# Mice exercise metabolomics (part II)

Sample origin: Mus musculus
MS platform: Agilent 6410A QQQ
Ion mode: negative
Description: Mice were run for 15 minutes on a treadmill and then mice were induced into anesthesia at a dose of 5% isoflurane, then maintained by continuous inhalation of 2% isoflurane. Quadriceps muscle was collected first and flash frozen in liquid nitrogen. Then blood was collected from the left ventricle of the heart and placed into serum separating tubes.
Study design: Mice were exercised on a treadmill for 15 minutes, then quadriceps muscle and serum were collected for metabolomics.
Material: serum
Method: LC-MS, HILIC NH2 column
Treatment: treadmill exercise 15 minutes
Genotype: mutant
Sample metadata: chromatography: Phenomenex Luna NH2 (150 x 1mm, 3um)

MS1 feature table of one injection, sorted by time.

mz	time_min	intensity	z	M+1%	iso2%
255.825	19.59	1.5e3	-	-	-
257.821	19.61	1.4e3	-	-	-
138.943	19.61	8.5e2	-	-	-
366.889	19.62	1.5e3	-	-	-
299.824	19.62	8.6e2	-	-	-
143.113	19.62	8.2e2	-	-	-
258.925	19.64	3.6e3	-	-	-
274.053	19.64	1.2e3	-	-	-
257.931	19.64	1.0e3	-	-	-
345.093	19.64	1.0e3	-	-	-
209.937	19.66	1.9e3	-	-	-
290.912	19.66	9.9e2	-	-	-
339.036	19.67	1.3e3	-	-	-
211.935	19.67	9.9e2	-	-	-
219.849	19.69	1.2e3	-	-	-
233.927	19.71	3.3e3	-	-	-
194.912	19.71	1.5e3	-	-	-
274.059	19.71	1.1e3	-	-	-
199.811	19.72	9.7e2	-	-	-
221.845	19.74	9.7e2	-	-	-
461.275	19.74	8.7e2	-	-	-
197.810	19.77	2.1e3	-	-	-
489.280	19.79	1.4e3	-	-	-
255.824	19.81	1.4e3	-	-	-
299.820	19.81	9.6e2	-	-	-
248.973	19.82	1.8e3	-	-	-
134.903	19.82	8.6e2	-	-	-
212.931	19.82	8.1e2	-	-	-
310.903	19.84	2.3e3	-	-	-
380.018	19.84	8.6e2	-	-	-
310.905	19.87	2.1e3	-	-	-
160.847	19.89	1.5e3	-	-	-
116.964	19.89	8.8e2	-	-	-
250.985	19.91	9.3e2	-	-	-
255.235	19.92	3.6e3	-	-	-
214.917	19.92	1.6e3	-	-	-
248.975	19.94	2.0e3	-	-	-
283.268	19.94	1.9e3	-	-	-
345.010	19.96	2.1e3	-	-	-
176.046	19.96	1.1e3	-	-	-
345.084	19.96	9.3e2	-	-	-
171.140	19.96	8.4e2	-	-	-
199.807	19.97	1.1e3	-	-	-
290.908	19.97	1.1e3	-	-	-
256.239	19.97	8.7e2	-	-	-
347.042	19.99	2.8e3	-	-	-
134.896	19.99	8.8e2	-	-	-
249.039	20.01	2.5e3	1	16	-
162.843	20.01	1.5e3	-	-	-
193.059	20.01	8.9e2	-	-	-
259.924	20.01	8.7e2	-	-	-
295.000	20.02	1.1e3	-	-	-
233.926	20.04	3.8e3	-	-	-
285.101	20.04	1.1e3	-	-	-
290.912	20.04	8.3e2	-	-	-
462.071	20.06	1.6e3	-	-	-
160.849	20.06	1.5e3	-	-	-
365.896	20.06	8.3e2	-	-	-
257.822	20.07	1.6e3	-	-	-
310.908	20.09	1.9e3	-	-	-
297.829	20.09	1.2e3	-	-	-
274.055	20.09	1.1e3	-	-	-
138.944	20.09	8.3e2	-	-	-
330.919	20.12	1.7e3	1	24	-
196.906	20.12	1.2e3	-	-	-
336.901	20.14	3.2e3	-	-	-
157.126	20.14	1.4e3	-	-	-
219.848	20.14	1.1e3	-	-	-
198.958	20.14	8.7e2	-	-	-
364.892	20.16	2.6e3	-	-	-
197.041	20.16	9.6e2	-	-	-
233.931	20.17	3.2e3	-	-	-
194.909	20.17	1.4e3	-	-	-
442.018	20.22	1.3e3	-	-	-
155.952	20.22	9.0e2	-	-	-
134.898	20.22	8.1e2	-	-	-
174.958	20.24	2.2e3	-	-	-
283.271	20.24	1.4e3	-	-	-
289.913	20.24	1.2e3	-	-	-
337.901	20.26	1.2e3	-	-	-
261.058	20.26	1.2e3	-	-	-
339.034	20.27	1.2e3	-	-	-
234.925	20.29	3.0e3	-	-	-
366.892	20.29	1.4e3	-	-	-
196.909	20.29	1.1e3	-	-	-
311.911	20.31	1.1e3	-	-	-
749.250	20.31	1.0e3	1	55	-
156.949	20.31	8.9e2	-	-	-
193.058	20.32	9.6e2	-	-	-
259.925	20.32	8.1e2	-	-	-
249.040	20.34	2.1e3	-	-	-
330.921	20.34	1.4e3	1	26	-
250.983	20.34	1.0e3	-	-	-
256.238	20.36	8.3e2	-	-	-
297.826	20.37	1.3e3	-	-	-
174.955	20.39	2.0e3	-	-	-
255.825	20.39	1.7e3	-	-	-
261.062	20.39	1.1e3	-	-	-
338.899	20.39	8.2e2	-	-	-
246.890	20.39	8.1e2	-	-	-
160.845	20.41	1.6e3	-	-	-
335.904	20.42	1.1e3	-	-	-
171.141	20.42	8.3e2	-	-	-
162.842	20.44	1.5e3	-	-	-
292.894	20.46	2.8e3	-	-	-
287.915	20.46	2.2e3	-	-	-
285.099	20.46	9.5e2	-	-	-
313.911	20.46	8.9e2	-	-	-
155.949	20.47	9.1e2	-	-	-
196.907	20.49	1.5e3	-	-	-
157.124	20.49	1.5e3	-	-	-
255.823	20.49	1.4e3	-	-	-
176.048	20.49	1.1e3	-	-	-
199.808	20.51	1.2e3	-	-	-
221.845	20.51	9.0e2	-	-	-
372.971	20.51	8.1e2	-	-	-
194.907	20.52	1.5e3	-	-	-
195.813	20.56	1.7e3	-	-	-
299.822	20.56	9.7e2	-	-	-
259.922	20.56	9.0e2	-	-	-
208.073	20.56	9.0e2	-	-	-
173.960	20.57	2.3e3	-	-	-
299.825	20.59	1.1e3	-	-	-
310.904	20.61	2.1e3	-	-	-
547.156	20.61	1.8e3	1	29	-
366.890	20.62	1.6e3	-	-	-
255.825	20.62	1.5e3	-	-	-
426.024	20.66	2.4e3	1	19	-
261.058	20.66	9.0e2	-	-	-
330.923	20.67	2.0e3	-	-	-
234.928	20.69	2.9e3	-	-	-
194.912	20.69	1.7e3	-	-	-
285.102	20.69	1.1e3	-	-	-
339.034	20.71	9.5e2	-	-	-
274.883	20.71	8.9e2	-	-	-
246.890	20.71	8.6e2	-	-	-
136.939	20.72	2.6e3	-	-	-
259.926	20.72	9.6e2	-	-	-
234.924	20.74	3.1e3	-	-	-
440.875	20.74	8.8e2	-	-	-
198.956	20.79	9.2e2	-	-	-
174.955	20.82	2.1e3	-	-	-
983.007	20.82	1.1e3	-	-	-
365.890	20.82	8.2e2	-	-	-
370.870	20.86	8.1e2	-	-	-
338.896	20.87	9.5e2	-	-	-
250.983	20.89	9.1e2	-	-	-
249.040	20.91	1.8e3	-	-	-
132.939	20.91	1.3e3	-	-	-
347.048	20.91	1.0e3	-	-	-
174.958	20.92	2.0e3	-	-	-
248.974	20.94	1.7e3	-	-	-
160.844	20.94	1.4e3	-	-	-
176.049	20.97	1.2e3	-	-	-
285.100	20.97	1.1e3	-	-	-
268.903	20.97	1.1e3	-	-	-
299.820	20.97	9.2e2	-	-	-
195.813	20.99	1.6e3	-	-	-
157.126	20.99	1.3e3	-	-	-
347.043	21.01	1.3e3	-	-	-
311.913	21.01	1.1e3	-	-	-
440.870	21.02	1.0e3	-	-	-
272.886	21.02	1.0e3	-	-	-
287.914	21.04	2.5e3	-	-	-
257.927	21.06	1.4e3	-	-	-
294.993	21.06	9.6e2	-	-	-
197.809	21.09	1.8e3	-	-	-
259.923	21.09	1.1e3	-	-	-
174.956	21.11	2.4e3	-	-	-
249.037	21.11	1.7e3	-	-	-
503.279	21.11	1.2e3	-	-	-
292.893	21.12	2.8e3	1	29	-
176.046	21.12	1.3e3	-	-	-
261.057	21.12	1.1e3	-	-	-
274.880	21.12	9.5e2	-	-	-
191.022	21.16	2.4e3	-	-	-
160.845	21.16	1.3e3	-	-	-
364.892	21.17	3.3e3	1	20	-
311.909	21.17	1.2e3	-	-	-
310.903	21.21	2.1e3	-	-	-
335.903	21.21	1.4e3	-	-	-
198.958	21.21	9.2e2	-	-	-
257.824	21.22	1.4e3	-	-	-
196.906	21.22	1.4e3	-	-	-
268.903	21.22	8.9e2	-	-	-
880.023	21.22	8.1e2	-	-	-
338.899	21.24	9.8e2	-	-	-
156.952	21.24	8.4e2	-	-	-
209.939	21.26	1.7e3	-	-	-
257.927	21.26	1.6e3	-	-	-
285.105	21.26	1.0e3	-	-	-
116.964	21.27	1.0e3	-	-	-
433.299	21.27	9.5e2	-	-	-
292.896	21.29	3.1e3	-	-	-
136.939	21.29	2.5e3	-	-	-
330.920	21.29	2.3e3	-	-	-
489.281	21.29	9.7e2	-	-	-
157.128	21.31	1.2e3	-	-	-
214.919	21.32	1.5e3	-	-	-
297.824	21.34	1.4e3	-	-	-
